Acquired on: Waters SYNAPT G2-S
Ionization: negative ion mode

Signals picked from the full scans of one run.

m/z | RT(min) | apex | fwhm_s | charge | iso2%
920.704 | 13.13 | 4.4e2 | 12 | - | -
196.867 | 13.13 | 2.3e2 | 6 | - | -
282.028 | 13.13 | 1.9e2 | 11 | - | -
171.140 | 13.13 | 1.5e2 | 8 | - | -
218.859 | 13.13 | 1.5e2 | 11 | - | -
369.300 | 13.14 | 4.0e2 | 8 | - | -
174.889 | 13.16 | 2.4e2 | 11 | - | -
352.861 | 13.16 | 2.0e2 | 10 | - | -
342.867 | 13.16 | 1.6e2 | 7 | - | -
117.139 | 13.16 | 1.3e2 | 19 | - | -
117.163 | 13.18 | 2.2e2 | 8 | - | -
170.945 | 13.18 | 1.1e2 | 14 | - | -
230.900 | 13.18 | 1.0e2 | 7 | - | -
181.047 | 13.18 | 9.8e1 | 13 | - | -
112.986 | 13.21 | 6.7e2 | 33 | - | -
84.939 | 13.21 | 4.7e2 | 34 | - | -
132.868 | 13.21 | 4.4e2 | 10 | - | -
228.943 | 13.21 | 2.5e2 | 9 | - | -
208.014 | 13.21 | 1.8e2 | 19 | - | -
237.918 | 13.21 | 1.7e2 | 10 | - | -
117.177 | 13.21 | 1.5e2 | 9 | - | -
379.074 | 13.21 | 1.4e2 | 9 | - | -
223.888 | 13.21 | 1.1e2 | 12 | - | -
185.056 | 13.21 | 1.0e2 | 8 | - | -
174.002 | 13.22 | 3.4e2 | 10 | - | -
909.674 | 13.22 | 2.7e2 | 12 | - | -
145.924 | 13.22 | 2.4e2 | 5 | - | -
312.836 | 13.22 | 1.8e2 | 8 | - | -
191.918 | 13.22 | 1.7e2 | 18 | - | -
351.045 | 13.22 | 1.6e2 | 13 | - | -
146.983 | 13.22 | 1.4e2 | 9 | - | -
125.097 | 13.24 | 3.1e2 | 40 | - | -
180.973 | 13.24 | 2.4e2 | 14 | - | -
134.062 | 13.24 | 1.7e2 | 4 | - | -
238.009 | 13.24 | 1.5e2 | 6 | - | -
695.544 | 13.24 | 1.4e2 | 34 | - | -
264.159 | 13.24 | 1.3e2 | 13 | - | -
297.242 | 13.24 | 1.1e2 | 5 | - | -
330.912 | 13.24 | 9.9e1 | 8 | - | -
339.763 | 13.26 | 2.1e2 | 6 | - | -
